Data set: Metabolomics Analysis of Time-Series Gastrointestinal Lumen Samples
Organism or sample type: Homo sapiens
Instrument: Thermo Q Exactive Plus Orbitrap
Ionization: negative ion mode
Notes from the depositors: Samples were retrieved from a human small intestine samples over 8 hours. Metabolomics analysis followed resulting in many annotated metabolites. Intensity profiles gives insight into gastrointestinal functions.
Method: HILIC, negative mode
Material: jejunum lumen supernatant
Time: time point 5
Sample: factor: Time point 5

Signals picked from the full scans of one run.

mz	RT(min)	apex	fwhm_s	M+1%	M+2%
119.945	13.98	9.9e4	4	-	-
102.955	13.99	2.3e5	1	-	-
133.013	14.00	8.7e5	1	5	-
92.926	14.00	3.8e5	15	-	-
100.932	14.00	4.0e5	8	-	-
89.023	14.00	3.5e5	2	-	-
160.841	14.01	2.9e5	2	-	-
115.919	14.03	2.9e5	1	-	-
133.013	14.03	8.6e5	2	-	-
112.984	14.03	6.5e5	2	-	-
100.932	14.03	4.6e5	2	-	-
89.023	14.03	3.4e5	1	-	-
115.919	14.04	2.8e5	1	-	-
144.922	14.04	1.5e5	18	-	-
92.926	14.04	4.1e5	2	-	-
94.924	14.05	2.7e5	26	-	-
160.841	14.05	2.6e5	13	-	-
161.044	14.05	2.4e5	18	-	-
94.924	14.07	2.9e5	4	-	-
102.955	14.07	2.4e5	2	-	-
75.007	14.07	1.0e5	7	-	-
92.926	14.08	4.2e5	6	-	-
133.013	14.10	8.6e5	1	4	-
144.922	14.10	1.6e5	3	-	-
112.984	14.11	6.4e5	2	-	-
89.023	14.11	3.8e5	5	-	-
102.955	14.11	2.4e5	3	-	-
115.919	14.11	3.4e5	4	-	-
112.984	14.13	6.1e5	2	-	-
75.007	14.13	1.0e5	1	-	-
119.945	14.13	1.0e5	6	-	-
115.919	14.13	3.6e5	1	-	-
102.955	14.13	2.2e5	2	-	-
94.924	14.14	3.0e5	2	-	-
61.987	14.14	2.8e5	8	-	-
144.922	14.14	1.9e5	2	-	-
133.013	14.14	8.7e5	2	6	-
100.932	14.14	5.7e5	6	-	-
87.007	14.14	9.7e4	7	-	-
89.023	14.16	3.8e5	2	-	-
75.007	14.16	9.8e4	2	-	-
112.984	14.16	5.9e5	4	-	-
115.919	14.16	3.7e5	1	-	-
102.955	14.16	2.2e5	2	-	-
119.945	14.16	1.1e5	2	-	-
133.013	14.18	8.7e5	4	-	-
115.919	14.18	4.3e5	1	-	-
102.955	14.18	2.3e5	3	-	-
132.866	14.18	1.7e5	19	-	-
144.922	14.19	2.1e5	4	-	-
75.007	14.19	1.1e5	1	-	-
92.926	14.20	4.4e5	4	-	-
134.893	14.20	9.9e4	17	-	-
89.023	14.20	3.7e5	2	-	-
61.987	14.20	3.1e5	4	-	-
115.919	14.21	4.2e5	2	-	-
119.945	14.22	1.1e5	4	-	-
101.932	14.23	9.1e4	2	-	-
96.959	14.23	9.0e4	13	-	-
112.984	14.23	5.8e5	4	-	-
161.044	14.24	2.4e5	2	-	-
115.919	14.24	4.6e5	4	-	-
134.893	14.24	1.1e5	3	-	-
89.023	14.26	3.7e5	4	-	-
102.955	14.26	2.1e5	2	-	-
144.922	14.27	2.4e5	4	-	-
112.984	14.29	5.7e5	10	-	-
119.945	14.29	1.1e5	3	-	-
144.922	14.29	2.6e5	1	-	-
102.955	14.29	1.9e5	1	-	-
87.007	14.29	1.0e5	7	-	-
89.023	14.29	3.9e5	2	-	-
101.932	14.31	1.0e5	2	-	-
89.023	14.32	4.2e5	1	-	-
87.007	14.32	9.5e4	2	-	-
134.893	14.33	1.3e5	5	-	-
89.023	14.34	4.1e5	2	-	-
75.007	14.35	1.1e5	2	-	-
119.945	14.36	1.1e5	3	-	-
75.007	14.37	9.9e4	1	-	-
102.955	14.38	1.8e5	8	-	-
126.903	14.39	1.0e5	4	-	-
65.013	14.39	2.7e5	13	-	-
119.945	14.40	1.1e5	2	-	-
96.959	14.40	9.7e4	7	-	-
161.044	14.40	2.5e5	41	-	-
134.893	14.40	1.6e5	3	-	-
116.024	14.40	9.4e4	51	-	-
75.007	14.41	1.2e5	2	-	-
94.924	14.42	3.4e5	23	-	-
75.007	14.42	1.2e5	3	-	-
119.945	14.42	1.0e5	6	-	-
89.023	14.43	4.2e5	3	-	-
89.023	14.46	4.1e5	2	-	-
101.023	14.46	1.2e5	6	-	-
61.987	14.47	3.6e5	28	-	-
134.893	14.47	1.6e5	4	-	-
92.926	14.49	5.0e5	17	-	-
115.919	14.49	7.6e5	14	-	-
112.984	14.49	5.3e5	1	-	-
89.023	14.50	4.6e5	3	-	-
116.919	14.50	1.0e5	1	-	-
126.903	14.50	1.1e5	29	-	-
115.919	14.51	8.6e5	2	-	-
75.007	14.52	1.1e5	4	-	-
116.919	14.52	9.2e4	2	-	-
144.922	14.53	4.8e5	14	-	-
132.866	14.53	1.4e5	23	-	-
75.007	14.53	1.1e5	2	-	-
89.023	14.54	4.1e5	1	-	-
112.984	14.55	5.0e5	2	-	-
89.023	14.55	4.0e5	1	-	-
140.985	14.55	1.2e5	36	-	-
84.008	14.56	1.2e5	6	-	-
87.007	14.56	9.9e4	1	-	-
119.945	14.56	9.7e4	16	-	-
112.984	14.56	4.8e5	1	-	-
94.924	14.56	3.1e5	2	-	-
102.955	14.56	1.4e5	9	-	-
101.023	14.57	1.1e5	2	-	-
87.007	14.57	1.0e5	2	-	-
98.938	14.57	9.2e4	2	-	-
89.023	14.58	4.5e5	2	-	-
96.959	14.58	9.7e4	5	-	-
112.984	14.58	4.9e5	1	-	-
134.893	14.59	2.4e5	8	-	-
144.922	14.60	5.7e5	5	-	-
75.007	14.60	1.2e5	3	-	-
144.922	14.61	6.1e5	2	-	-
92.926	14.61	4.6e5	19	-	-
112.984	14.62	5.0e5	2	-	-
89.023	14.62	4.9e5	2	-	-
75.007	14.62	1.2e5	1	-	-
87.007	14.62	1.1e5	2	-	-
112.984	14.64	4.7e5	3	-	-
84.008	14.64	1.5e5	4	-	-
89.023	14.64	4.5e5	4	-	-
75.007	14.65	1.2e5	2	-	-
65.013	14.66	2.2e5	2	-	-
84.008	14.66	1.7e5	1	-	-
144.922	14.67	6.6e5	3	-	-
101.932	14.67	2.6e5	13	-	-
98.938	14.67	1.1e5	4	-	-
84.008	14.68	1.7e5	4	-	-
75.007	14.68	1.2e5	2	-	-
112.984	14.69	4.7e5	2	-	-
94.924	14.69	2.9e5	3	-	-
89.023	14.71	4.6e5	5	-	-
61.987	14.71	3.3e5	3	-	-
144.922	14.72	7.0e5	2	-	-
102.955	14.72	1.2e5	5	-	-
65.013	14.73	2.4e5	2	-	-
116.024	14.73	9.4e4	1	-	-
61.987	14.74	3.4e5	2	-	-
75.007	14.74	1.3e5	4	-	-
101.932	14.75	2.9e5	5	-	-
144.922	14.76	7.1e5	3	-	-
65.013	14.76	2.5e5	2	-	-
84.008	14.76	1.7e5	5	-	-
115.002	14.77	9.2e4	15	-	-
101.932	14.79	3.2e5	1	-	-
144.922	14.79	7.8e5	3	-	-
89.023	14.79	5.6e5	4	-	-
140.985	14.79	1.1e5	11	-	-
112.984	14.79	4.7e5	2	-	-
75.007	14.79	1.4e5	2	-	-
87.007	14.79	1.1e5	6	-	-
61.987	14.80	3.6e5	7	-	-
94.924	14.80	2.9e5	5	-	-
101.932	14.80	3.1e5	2	-	-
102.955	14.81	1.1e5	12	-	-
112.984	14.82	4.4e5	1	-	-
116.919	14.82	1.8e5	11	-	-
134.893	14.82	3.1e5	15	-	-
112.984	14.83	4.8e5	2	-	-
101.932	14.83	3.1e5	2	-	-
89.023	14.84	4.5e5	1	-	-
144.922	14.85	8.0e5	2	-	-
84.008	14.85	2.0e5	2	-	-
96.959	14.85	1.3e5	12	-	-
87.007	14.85	1.1e5	6	-	-
101.023	14.86	1.1e5	2	-	-
89.023	14.87	4.5e5	1	-	-
112.984	14.87	4.5e5	1	-	-
75.007	14.87	1.1e5	1	-	-
119.945	14.87	9.1e4	2	-	-
118.923	14.87	9.4e4	37	-	-
89.023	14.88	4.1e5	1	-	-
112.984	14.89	4.9e5	1	-	-
101.932	14.89	3.7e5	3	-	-
144.922	14.89	8.3e5	3	-	-
94.924	14.89	2.9e5	2	-	-
98.938	14.89	1.5e5	4	-	-
119.945	14.89	1.0e5	2	-	-
101.023	14.89	1.1e5	2	-	-
112.984	14.91	4.7e5	3	-	-
84.008	14.91	1.5e5	2	-	-
98.938	14.91	1.4e5	1	-	-
89.023	14.92	4.7e5	2	-	-
144.922	14.92	8.7e5	3	-	-
